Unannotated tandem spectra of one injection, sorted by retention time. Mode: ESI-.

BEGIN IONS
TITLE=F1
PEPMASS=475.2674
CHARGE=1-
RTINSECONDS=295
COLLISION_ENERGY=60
96.9583 100
79.9557 85
82.0836 72
153.0826 69
57.0329 67
239.7503 66
131.8901 60
END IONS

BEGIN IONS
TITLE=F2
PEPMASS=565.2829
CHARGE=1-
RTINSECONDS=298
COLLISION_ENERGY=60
96.9587 100
79.9559 67
61.9867 41
95.9506 19
494.4005 11
493.4042 9
269.8853 9
355.9893 9
END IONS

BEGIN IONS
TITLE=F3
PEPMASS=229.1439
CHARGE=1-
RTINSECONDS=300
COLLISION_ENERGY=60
180.6259 100
101.2596 99
90.8223 95
161.1119 95
126.9820 95
165.7354 94
67.8678 89
63.3400 88
133.4067 87
112.5151 82
END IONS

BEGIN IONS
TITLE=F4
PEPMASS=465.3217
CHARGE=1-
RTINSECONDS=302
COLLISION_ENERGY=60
465.3185 100
79.9556 51
61.9868 49
57.0331 44
96.9585 36
373.3167 30
67.0281 28
210.1858 26
69.0328 24
END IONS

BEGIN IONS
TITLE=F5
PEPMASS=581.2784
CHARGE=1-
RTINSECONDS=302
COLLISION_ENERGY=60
96.9585 100
79.9558 66
61.9868 27
80.9636 9
521.0926 5
321.3412 5
524.4866 4
308.3828 4
361.3233 4
210.7616 4
END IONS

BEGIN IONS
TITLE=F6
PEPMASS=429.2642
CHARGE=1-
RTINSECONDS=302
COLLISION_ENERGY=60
68.9967 100
385.2727 84
65.0018 74
96.9584 64
79.9560 62
283.3151 60
143.1434 57
229.7391 56
409.8113 53
98.0233 52
END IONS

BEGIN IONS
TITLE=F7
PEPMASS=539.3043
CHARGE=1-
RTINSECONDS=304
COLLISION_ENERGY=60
96.9586 100
61.9868 22
79.9560 20
95.9511 4
END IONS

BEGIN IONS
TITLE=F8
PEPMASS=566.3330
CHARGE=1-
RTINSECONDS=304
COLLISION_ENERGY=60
61.9869 100
79.9558 27
96.9583 25
410.4666 5
247.7804 4
271.0841 4
80.9363 4
END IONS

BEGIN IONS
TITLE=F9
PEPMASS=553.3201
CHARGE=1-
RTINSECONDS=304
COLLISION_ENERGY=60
96.9586 100
61.9869 48
79.9559 46
95.9507 24
80.9634 8
359.0992 6
150.9265 5
263.0544 5
END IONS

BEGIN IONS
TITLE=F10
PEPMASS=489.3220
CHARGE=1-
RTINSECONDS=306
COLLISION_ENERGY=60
83.0486 100
61.9867 92
489.3201 88
356.0411 75
348.3064 58
282.3425 58
96.1289 57
249.2534 56
57.9361 53
END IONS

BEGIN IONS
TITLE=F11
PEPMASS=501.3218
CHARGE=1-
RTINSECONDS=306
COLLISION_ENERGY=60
96.9585 100
501.3221 70
61.9868 29
412.1693 21
373.8250 21
79.9556 20
80.9633 19
END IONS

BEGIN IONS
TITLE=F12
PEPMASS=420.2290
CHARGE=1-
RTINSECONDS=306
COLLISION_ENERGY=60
116.0493 100
59.0122 38
96.9582 11
61.9869 11
147.8834 11
320.1376 10
74.9093 9
246.9458 9
175.1734 9
END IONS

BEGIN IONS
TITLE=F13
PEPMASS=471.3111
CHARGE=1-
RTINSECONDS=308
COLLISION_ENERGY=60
96.9586 100
79.9558 12
61.9870 6
END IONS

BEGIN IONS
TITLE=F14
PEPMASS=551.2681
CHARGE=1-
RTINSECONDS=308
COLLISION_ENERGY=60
79.9558 100
96.9586 63
95.9508 39
83.0486 20
61.9868 16
80.9636 6
163.0054 4
END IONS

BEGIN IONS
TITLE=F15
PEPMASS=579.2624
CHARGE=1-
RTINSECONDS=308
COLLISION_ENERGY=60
79.9558 100
96.9587 42
95.9507 34
83.0486 19
61.9868 8
163.0058 6
388.2109 4
159.0777 4
80.9633 4
56.9377 3
END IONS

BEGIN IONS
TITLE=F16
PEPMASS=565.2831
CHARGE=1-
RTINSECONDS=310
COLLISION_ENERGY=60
96.9586 100
79.9558 94
61.9869 30
95.9511 8
151.0054 7
408.7348 6
246.8946 5
94.9572 4
136.8781 4
122.0335 4
END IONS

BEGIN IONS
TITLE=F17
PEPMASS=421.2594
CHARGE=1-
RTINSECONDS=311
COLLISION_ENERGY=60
421.2571 100
116.0492 97
69.0331 71
385.9854 65
339.8146 61
356.1552 58
END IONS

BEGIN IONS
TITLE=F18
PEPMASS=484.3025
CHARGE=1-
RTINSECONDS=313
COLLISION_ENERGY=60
61.9869 100
END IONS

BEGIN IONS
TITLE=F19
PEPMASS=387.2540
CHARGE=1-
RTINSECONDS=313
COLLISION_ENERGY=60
387.2531 100
180.1683 75
242.8094 75
325.7324 69
83.0482 66
END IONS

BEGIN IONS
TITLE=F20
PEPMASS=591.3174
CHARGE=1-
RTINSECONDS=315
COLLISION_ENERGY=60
61.9868 100
544.2991 28
95.0357 28
150.7085 23
66.3123 19
62.8339 18
END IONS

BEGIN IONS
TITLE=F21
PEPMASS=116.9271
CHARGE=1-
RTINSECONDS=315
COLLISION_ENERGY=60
99.9243 100
116.9270 5
100.9245 4
56.0764 3
END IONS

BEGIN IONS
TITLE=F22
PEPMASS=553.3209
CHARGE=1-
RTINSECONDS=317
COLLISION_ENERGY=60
79.9558 100
96.9586 58
61.9867 27
95.9508 23
80.9636 6
81.9515 5
341.1404 4
473.0627 4
501.0690 4
197.9496 4
END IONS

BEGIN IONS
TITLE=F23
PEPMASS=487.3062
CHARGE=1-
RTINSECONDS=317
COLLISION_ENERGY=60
61.9868 100
60.9917 70
96.9587 55
79.9556 19
83.0489 18
193.7843 15
221.9167 14
73.9528 13
END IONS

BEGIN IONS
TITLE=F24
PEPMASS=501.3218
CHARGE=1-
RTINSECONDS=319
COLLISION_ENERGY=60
501.3234 100
61.9868 79
96.9586 22
425.8805 18
83.0487 17
END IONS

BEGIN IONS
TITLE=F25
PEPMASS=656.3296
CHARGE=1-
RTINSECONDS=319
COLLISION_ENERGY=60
61.9869 100
92.3427 21
382.2763 3
END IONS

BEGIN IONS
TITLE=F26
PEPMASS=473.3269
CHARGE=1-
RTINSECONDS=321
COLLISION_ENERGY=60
473.3242 100
61.9869 37
96.9585 36
153.1842 26
216.7478 24
END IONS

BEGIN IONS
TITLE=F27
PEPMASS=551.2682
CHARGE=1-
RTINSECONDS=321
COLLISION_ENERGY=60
79.9558 100
96.9585 96
61.9870 54
95.9507 29
83.0487 15
521.0378 11
80.9633 8
369.8221 7
334.2413 6
86.9376 6
END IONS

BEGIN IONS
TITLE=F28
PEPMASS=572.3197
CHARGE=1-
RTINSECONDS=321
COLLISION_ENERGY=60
61.9869 100
96.9586 4
80.9637 4
END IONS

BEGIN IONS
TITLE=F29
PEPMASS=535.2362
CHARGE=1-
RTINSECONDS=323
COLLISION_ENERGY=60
79.9558 100
96.9586 56
95.9508 27
61.9867 27
83.0486 24
80.9635 6
177.2249 6
END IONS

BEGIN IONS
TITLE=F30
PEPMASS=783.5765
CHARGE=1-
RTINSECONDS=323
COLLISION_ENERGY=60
391.2859 100
621.2010 27
198.9301 27
400.1411 26
580.3636 25
610.0540 24
756.6609 23
336.6615 21
382.0836 21
346.9123 20
END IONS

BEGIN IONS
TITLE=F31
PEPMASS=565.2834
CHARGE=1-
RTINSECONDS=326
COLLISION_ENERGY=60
96.9586 100
79.9559 87
61.9869 18
95.9503 14
80.9636 6
258.1122 5
263.3315 5
151.0070 5
520.8576 5
132.1202 4
END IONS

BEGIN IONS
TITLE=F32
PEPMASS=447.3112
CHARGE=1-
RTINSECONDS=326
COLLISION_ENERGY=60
69.0329 100
61.9868 90
438.4280 84
80.9639 80
END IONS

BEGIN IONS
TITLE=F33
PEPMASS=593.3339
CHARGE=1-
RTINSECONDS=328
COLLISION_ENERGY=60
61.9868 100
521.0865 82
59.0122 68
547.8245 64
68.0443 54
END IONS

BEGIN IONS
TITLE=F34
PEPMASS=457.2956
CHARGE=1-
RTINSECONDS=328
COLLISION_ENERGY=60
61.9869 100
96.9587 69
73.0277 59
79.9558 56
347.0046 52
55.0172 49
94.9589 46
213.8896 46
154.0210 44
88.9636 34
END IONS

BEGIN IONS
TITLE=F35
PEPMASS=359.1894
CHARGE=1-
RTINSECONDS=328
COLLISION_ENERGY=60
79.9559 100
END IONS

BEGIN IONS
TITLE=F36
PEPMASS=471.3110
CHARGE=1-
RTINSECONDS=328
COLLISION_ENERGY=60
61.9869 100
96.9585 71
79.9556 25
471.3069 16
161.9742 13
116.0280 11
73.9588 10
121.8417 10
332.8731 10
199.2485 10
END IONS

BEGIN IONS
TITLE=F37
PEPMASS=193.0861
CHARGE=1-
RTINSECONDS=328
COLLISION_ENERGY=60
177.0544 100
193.0864 58
61.9868 52
101.9234 22
82.0680 12
END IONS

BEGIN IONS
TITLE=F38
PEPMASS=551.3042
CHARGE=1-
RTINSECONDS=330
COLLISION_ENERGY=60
96.9587 100
79.9559 47
95.9510 13
80.9636 7
61.9868 6
551.3055 4
END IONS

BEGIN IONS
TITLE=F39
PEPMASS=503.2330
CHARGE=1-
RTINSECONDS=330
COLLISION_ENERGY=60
96.9586 100
79.9558 11
61.9869 4
END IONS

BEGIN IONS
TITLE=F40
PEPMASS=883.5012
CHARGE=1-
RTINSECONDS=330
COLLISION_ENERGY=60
391.2860 100
655.3324 73
819.5771 68
722.4216 65
582.5154 62
219.2075 53
154.9620 49
END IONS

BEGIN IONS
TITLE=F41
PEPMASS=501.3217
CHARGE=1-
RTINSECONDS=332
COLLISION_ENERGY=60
61.9868 100
501.3221 76
96.9587 63
79.9559 24
347.2130 17
121.0578 17
423.3386 16
END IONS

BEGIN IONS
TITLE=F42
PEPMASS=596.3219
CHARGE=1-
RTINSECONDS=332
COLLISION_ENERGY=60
160.0392 100
132.0442 61
162.0549 21
131.0367 18
147.0317 18
118.0281 17
144.0438 17
104.0494 7
188.0346 5
309.7537 5
END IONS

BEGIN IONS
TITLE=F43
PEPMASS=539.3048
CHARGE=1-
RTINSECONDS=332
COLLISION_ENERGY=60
96.9586 100
79.9559 32
61.9870 12
80.9637 10
95.9509 6
END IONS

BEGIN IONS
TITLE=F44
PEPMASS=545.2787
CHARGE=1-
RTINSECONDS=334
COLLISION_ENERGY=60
96.9586 100
61.9868 12
79.9558 11
END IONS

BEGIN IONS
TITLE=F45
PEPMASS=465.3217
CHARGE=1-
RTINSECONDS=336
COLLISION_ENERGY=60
96.9585 100
79.9557 33
80.9638 32
71.0120 24
57.0331 24
272.0218 24
54.0689 22
167.9409 21
END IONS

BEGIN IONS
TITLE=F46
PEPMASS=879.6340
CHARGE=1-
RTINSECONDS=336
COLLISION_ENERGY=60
487.3448 100
299.1881 86
345.1779 70
501.7298 66
351.3348 66
125.0549 65
472.8458 63
END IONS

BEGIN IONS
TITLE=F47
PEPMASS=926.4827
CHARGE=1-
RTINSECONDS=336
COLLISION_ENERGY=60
444.3496 100
871.0370 97
389.7167 88
305.2946 67
END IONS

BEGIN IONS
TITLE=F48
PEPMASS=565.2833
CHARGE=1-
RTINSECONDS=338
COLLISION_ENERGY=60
79.9558 100
96.9586 99
95.9507 27
83.0486 17
80.9636 12
61.9868 11
163.0059 11
END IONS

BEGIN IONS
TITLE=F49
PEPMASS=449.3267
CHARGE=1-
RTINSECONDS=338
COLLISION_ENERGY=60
57.0330 100
79.9558 98
73.0279 96
96.9585 92
80.9636 51
83.9833 47
120.8736 47
344.7706 46
53.0624 38
END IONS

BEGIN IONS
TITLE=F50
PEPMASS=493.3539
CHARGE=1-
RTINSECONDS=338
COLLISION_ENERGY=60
78.9575 100
96.9586 35
79.9558 26
393.3399 6
201.1421 5
343.0769 5
105.9509 4
58.0682 4
END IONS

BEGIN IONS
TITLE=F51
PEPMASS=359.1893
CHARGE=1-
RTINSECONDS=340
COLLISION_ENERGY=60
79.9558 100
END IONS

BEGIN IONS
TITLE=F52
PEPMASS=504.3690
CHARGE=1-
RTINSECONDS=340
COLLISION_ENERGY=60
130.0858 100
96.9585 38
79.9557 19
80.9635 15
67.0352 8
71.0525 8
55.9859 7
53.0269 7
59.0799 7
END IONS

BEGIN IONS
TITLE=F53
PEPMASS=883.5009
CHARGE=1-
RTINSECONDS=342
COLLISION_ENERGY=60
103.9186 100
445.2050 71
220.0697 23
74.9524 22
87.9238 21
515.9664 19
572.5112 18
88.9365 17
335.0782 17
196.7941 17
END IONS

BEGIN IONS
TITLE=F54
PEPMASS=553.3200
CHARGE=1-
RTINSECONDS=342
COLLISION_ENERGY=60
96.9586 100
79.9558 85
95.9507 18
80.9635 8
61.9867 6
END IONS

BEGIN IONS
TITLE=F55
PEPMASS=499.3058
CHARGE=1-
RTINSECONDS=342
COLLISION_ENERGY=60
79.9558 100
61.9869 97
80.9636 82
83.0486 35
96.9584 27
499.3057 22
81.9516 16
260.8003 15
82.9591 14
END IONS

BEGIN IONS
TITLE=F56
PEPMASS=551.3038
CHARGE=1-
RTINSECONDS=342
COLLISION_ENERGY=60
96.9586 100
79.9558 52
95.9508 31
80.9636 7
END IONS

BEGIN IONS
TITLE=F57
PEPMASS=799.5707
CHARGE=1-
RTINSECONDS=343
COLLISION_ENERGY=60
69.0329 100
451.0133 77
255.2232 74
279.1618 66
89.9199 62
END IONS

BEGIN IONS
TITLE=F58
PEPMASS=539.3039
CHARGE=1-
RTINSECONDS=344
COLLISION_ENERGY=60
96.9586 100
79.9559 25
98.9543 6
61.9868 6
95.9508 6
80.9635 5
83.0487 4
END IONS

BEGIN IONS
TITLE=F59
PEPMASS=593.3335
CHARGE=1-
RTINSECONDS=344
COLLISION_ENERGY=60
59.0123 100
95.0358 94
134.0971 66
120.0800 66
491.1194 52
79.9555 47
433.8409 44
246.2108 43
203.0163 43
65.0545 41
END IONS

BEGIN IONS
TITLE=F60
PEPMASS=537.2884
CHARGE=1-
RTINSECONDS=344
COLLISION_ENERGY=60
96.9586 100
79.9558 32
95.9509 16
80.9637 7
391.2857 3
END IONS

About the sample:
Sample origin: Rattus norvegicus
Acquired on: Thermo Q Exactive Orbitrap
Time: 2 weeks
Dose: 100 mg/kg body weight
Material: feces
Health: CCl4-induced liver fibrosis
This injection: treatment: 40% CCl4 + corn oil(Two times each week)
Study: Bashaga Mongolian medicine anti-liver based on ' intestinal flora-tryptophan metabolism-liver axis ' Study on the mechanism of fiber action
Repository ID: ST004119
